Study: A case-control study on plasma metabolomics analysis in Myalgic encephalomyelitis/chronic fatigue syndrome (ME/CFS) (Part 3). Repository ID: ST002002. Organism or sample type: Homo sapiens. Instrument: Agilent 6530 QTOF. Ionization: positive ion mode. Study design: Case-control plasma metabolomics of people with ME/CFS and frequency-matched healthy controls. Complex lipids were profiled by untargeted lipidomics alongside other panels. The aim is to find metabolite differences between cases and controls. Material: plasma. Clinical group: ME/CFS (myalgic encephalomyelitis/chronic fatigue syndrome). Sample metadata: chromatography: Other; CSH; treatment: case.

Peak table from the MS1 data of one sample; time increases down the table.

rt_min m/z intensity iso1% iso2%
5.49 1468.130 4.9e3 78 67
5.49 885.449 4.2e3 - -
5.49 230.140 4.1e3 - -
5.49 390.283 2.3e3 - -
5.50 350.254 5.0e3 - -
5.50 1557.127 4.5e3 - -
5.50 1506.163 4.4e3 - -
5.50 352.248 3.9e3 - -
5.50 535.911 3.6e3 - -
5.50 1493.155 2.5e3 - -
5.50 426.202 2.4e3 - -
5.50 219.206 2.3e3 - -
5.51 1554.173 1.1e4 114 77
5.51 1528.163 9.4e3 101 -
5.51 800.605 7.0e3 - -
5.51 1581.192 4.4e3 - -
5.51 1074.843 4.0e3 - -
5.51 1510.115 3.5e3 - -
5.51 1566.141 2.4e3 - -
5.51 1622.027 2.4e3 - -
5.52 1491.175 3.3e3 - -
5.53 776.562 3.2e3 - -
5.53 228.110 2.8e3 - -
5.54 1559.167 9.4e3 53 -
5.54 700.526 8.1e3 49 -
5.54 779.599 5.7e3 - -
5.54 1191.831 4.6e3 102 -
5.54 1516.140 4.3e3 - -
5.54 706.573 3.8e3 - -
5.54 206.091 3.6e3 - -
5.54 1539.168 2.8e3 134 -
5.54 899.485 2.3e3 - -
5.54 1162.349 9.7e3 155 -
5.54 1531.639 7.3e3 64 -
5.54 1542.637 7.2e3 70 33
5.54 1601.107 5.5e3 98 -
5.54 1220.809 2.5e3 98 -
5.54 1460.105 2.4e3 79 -
5.54 862.621 2.3e3 - -
5.55 772.075 7.4e3 - -
5.55 878.676 2.5e3 - -
5.56 1558.163 1.0e4 - -
5.56 1567.173 5.5e3 - -
5.56 793.568 4.6e3 - -
5.56 828.607 3.6e3 - -
5.56 1552.142 3.4e3 - -
5.56 1506.143 2.9e3 - -
5.56 508.863 2.6e3 - -
5.56 790.583 2.5e3 - -
5.56 1193.331 2.4e3 - -
5.56 780.061 2.3e3 - -
5.57 1567.645 7.8e3 59 41
5.57 797.082 4.1e3 - -
5.57 1583.165 4.0e3 - -
5.57 816.598 2.5e3 - -
5.57 850.559 2.4e3 - -
5.58 1187.361 6.8e3 161 -
5.58 1556.648 4.0e3 150 -
5.58 773.594 3.8e3 - -
5.58 930.604 3.3e3 - -
5.58 1216.842 3.1e3 116 -
5.58 823.593 2.4e3 - -
5.59 792.565 1.1e4 54 -
5.59 1568.167 1.0e4 76 -
5.59 807.576 8.8e3 81 -
5.59 1592.656 4.2e3 102 -
5.59 1581.660 3.5e3 204 -
5.59 146.155 3.1e3 - -
5.59 778.583 2.6e3 - -
5.59 1653.125 2.5e3 - -
5.59 1507.148 2.4e3 - -
5.59 1218.343 2.3e3 - -
5.59 1695.046 4.9e3 105 -
5.59 1581.646 3.7e3 90 61
5.59 1651.118 3.4e3 - -
5.59 1606.660 2.8e3 - -
5.59 1242.345 2.8e3 67 -
5.59 1578.155 2.5e3 - -
5.60 726.544 5.9e3 54 -
5.60 1212.369 4.5e3 132 -
5.60 1604.175 3.8e3 108 -
5.60 151.096 3.8e3 - -
5.60 654.604 3.5e3 - -
5.60 242.121 3.1e3 - -
5.60 1602.152 2.5e3 100 -
5.61 747.575 8.5e3 36 -
5.61 1580.189 6.5e3 119 110
5.61 848.570 4.1e3 - -
5.61 1237.375 3.1e3 120 -
5.61 927.687 2.9e3 - -
5.61 1618.671 2.6e3 102 -
5.61 1225.376 2.4e3 116 -
5.62 846.630 2.7e3 77 -
5.62 518.885 2.5e3 - -
5.63 825.610 3.5e3 - -
5.63 805.613 2.8e3 - -
5.63 1668.173 2.6e3 110 -
5.63 1630.184 2.5e3 152 108
5.63 831.648 2.5e3 - -
5.64 552.433 1.1e4 34 -
